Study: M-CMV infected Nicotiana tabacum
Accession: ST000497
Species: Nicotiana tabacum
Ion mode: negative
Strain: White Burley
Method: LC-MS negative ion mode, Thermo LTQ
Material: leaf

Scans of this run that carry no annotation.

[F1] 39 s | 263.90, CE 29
VS 50-100%: m/z 162.81
M 4-15%: m/z 218.67

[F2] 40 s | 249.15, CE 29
VS 50-100%: m/z 144.85
S 15-50%: m/z 146.94 215.91
M 4-15%: m/z 230.85 229.95 145.69 136.89 162.93 184.58 204.71 203.50 219.03
W 0-4%: m/z 218.15 186.94

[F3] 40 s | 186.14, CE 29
VS 50-100%: m/z 167.03 123.90 167.93 147.97
S 15-50%: m/z 146.88 165.99 91.84 92.95 90.94 115.82 122.99
M 4-15%: m/z 149.02 116.90 121.96 134.99 145.93 154.83 89.83 125.05 135.87 88.86 153.93 110.80 155.97 115.04
W 0-4%: m/z 93.99 103.93 109.99 133.77 168.89

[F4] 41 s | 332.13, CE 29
VS 50-100%: m/z 144.82
M 4-15%: m/z 126.93

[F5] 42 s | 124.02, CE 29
VS 50-100%: m/z 61.80 79.65
S 15-50%: m/z 104.85
M 4-15%: m/z 123.91 103.81 91.76 78.51
W 0-4%: m/z 92.90 105.93

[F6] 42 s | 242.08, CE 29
VS 50-100%: m/z 223.93 222.91
S 15-50%: m/z 196.87 156.95 224.98 211.06 130.86 178.96
M 4-15%: m/z 198.06 214.82 199.13 242.14 157.83 227.06 138.98 180.87 184.96 194.98 144.86 217.88 213.98 146.08 168.99 212.11 131.72 213.04
W 0-4%: m/z 216.94 154.98 96.88 78.90

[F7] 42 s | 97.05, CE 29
VS 50-100%: m/z 96.80
W 0-4%: m/z 52.75

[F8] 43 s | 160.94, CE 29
VS 50-100%: m/z 116.75

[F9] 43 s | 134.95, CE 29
VS 50-100%: m/z 90.90
S 15-50%: m/z 134.87
M 4-15%: m/z 116.78 88.68
W 0-4%: m/z 74.80

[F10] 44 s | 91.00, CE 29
VS 50-100%: m/z 90.80
W 0-4%: m/z 88.74 70.82

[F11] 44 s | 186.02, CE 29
VS 50-100%: m/z 167.91
S 15-50%: m/z 167.09 123.91 147.93 146.86 165.81
M 4-15%: m/z 168.81 91.90 92.88 90.80 149.01 122.90 121.86 100.71 134.87 124.87 115.83 116.78
W 0-4%: m/z 141.29 135.97 145.95 154.90 89.84

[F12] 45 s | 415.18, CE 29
VS 50-100%: m/z 178.90 235.07 253.16 305.11
S 15-50%: m/z 160.79 287.11 142.86 397.16 262.90 323.01 220.90
M 4-15%: m/z 124.77 130.90 280.90 396.02 236.00 244.96
W 0-4%: m/z 179.96 148.77 167.06 185.03 398.12

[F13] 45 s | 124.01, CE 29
VS 50-100%: m/z 61.65 79.63
M 4-15%: m/z 123.83

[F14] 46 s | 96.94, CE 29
VS 50-100%: m/z 96.71
W 0-4%: m/z 52.81

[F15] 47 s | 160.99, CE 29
VS 50-100%: m/z 116.91

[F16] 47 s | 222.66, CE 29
VS 50-100%: m/z 178.88 178.20
S 15-50%: m/z 160.06 222.76 121.88
M 4-15%: m/z 186.01 204.97 177.12 204.09 180.23 166.95
W 0-4%: m/z 209.72 182.88 161.02

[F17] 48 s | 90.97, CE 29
VS 50-100%: m/z 90.71
W 0-4%: m/z 88.87 71.89

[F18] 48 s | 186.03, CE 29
VS 50-100%: m/z 167.91
S 15-50%: m/z 166.93 168.92 123.76
M 4-15%: m/z 146.93 147.97 165.84 121.66 92.90 90.86 91.87 100.78 115.88 140.88 124.84 122.83 116.96 148.95 146.21
W 0-4%: m/z 154.79

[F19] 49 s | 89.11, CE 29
VS 50-100%: m/z 88.76
S 15-50%: m/z 87.72

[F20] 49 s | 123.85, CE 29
VS 50-100%: m/z 61.83 79.74
S 15-50%: m/z 79.08
M 4-15%: m/z 123.79

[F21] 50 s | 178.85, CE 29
VS 50-100%: m/z 134.64
S 15-50%: m/z 160.77 142.89
M 4-15%: m/z 88.74 118.81
W 0-4%: m/z 130.99

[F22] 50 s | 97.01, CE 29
VS 50-100%: m/z 96.69
W 0-4%: m/z 52.69

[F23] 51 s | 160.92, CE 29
VS 50-100%: m/z 116.67

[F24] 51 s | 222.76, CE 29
VS 50-100%: m/z 178.78
S 15-50%: m/z 222.77
M 4-15%: m/z 178.04 204.90 208.95 121.85

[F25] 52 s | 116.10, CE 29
VS 50-100%: m/z 115.88
M 4-15%: m/z 114.87

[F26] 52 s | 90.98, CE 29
VS 50-100%: m/z 90.69
W 0-4%: m/z 70.89

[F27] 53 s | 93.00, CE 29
VS 50-100%: m/z 92.77
M 4-15%: m/z 91.79

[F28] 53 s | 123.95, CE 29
VS 50-100%: m/z 61.64 79.74
M 4-15%: m/z 123.80 79.02 104.93

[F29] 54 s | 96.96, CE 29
VS 50-100%: m/z 96.68
W 0-4%: m/z 52.78

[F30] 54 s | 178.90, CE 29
VS 50-100%: m/z 134.80
S 15-50%: m/z 160.89
M 4-15%: m/z 142.82 118.85 88.81 86.84
W 0-4%: m/z 130.82

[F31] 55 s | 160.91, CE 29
VS 50-100%: m/z 116.76
W 0-4%: m/z 130.97 132.71

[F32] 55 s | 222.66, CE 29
VS 50-100%: m/z 178.94
S 15-50%: m/z 178.32 222.75 204.94
M 4-15%: m/z 208.98 199.90
W 0-4%: m/z 203.86

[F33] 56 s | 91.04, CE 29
VS 50-100%: m/z 90.82
W 0-4%: m/z 58.92 59.89

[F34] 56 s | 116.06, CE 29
VS 50-100%: m/z 115.80
W 0-4%: m/z 90.96 87.95 88.89 102.85 111.95 85.96

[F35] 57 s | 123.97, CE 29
VS 50-100%: m/z 61.75 79.59
M 4-15%: m/z 123.90 104.71 103.76
W 0-4%: m/z 78.48 92.76

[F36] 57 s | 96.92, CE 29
VS 50-100%: m/z 96.75
W 0-4%: m/z 52.73

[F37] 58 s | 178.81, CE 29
VS 50-100%: m/z 134.84
S 15-50%: m/z 160.89
M 4-15%: m/z 142.84 88.78

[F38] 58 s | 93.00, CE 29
VS 50-100%: m/z 92.74
W 0-4%: m/z 73.88

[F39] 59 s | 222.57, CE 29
VS 50-100%: m/z 178.77
S 15-50%: m/z 178.11
M 4-15%: m/z 204.91 208.91 199.92 210.01 222.36 177.15
W 0-4%: m/z 207.05

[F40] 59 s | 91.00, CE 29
VS 50-100%: m/z 90.67
W 0-4%: m/z 70.95 72.99
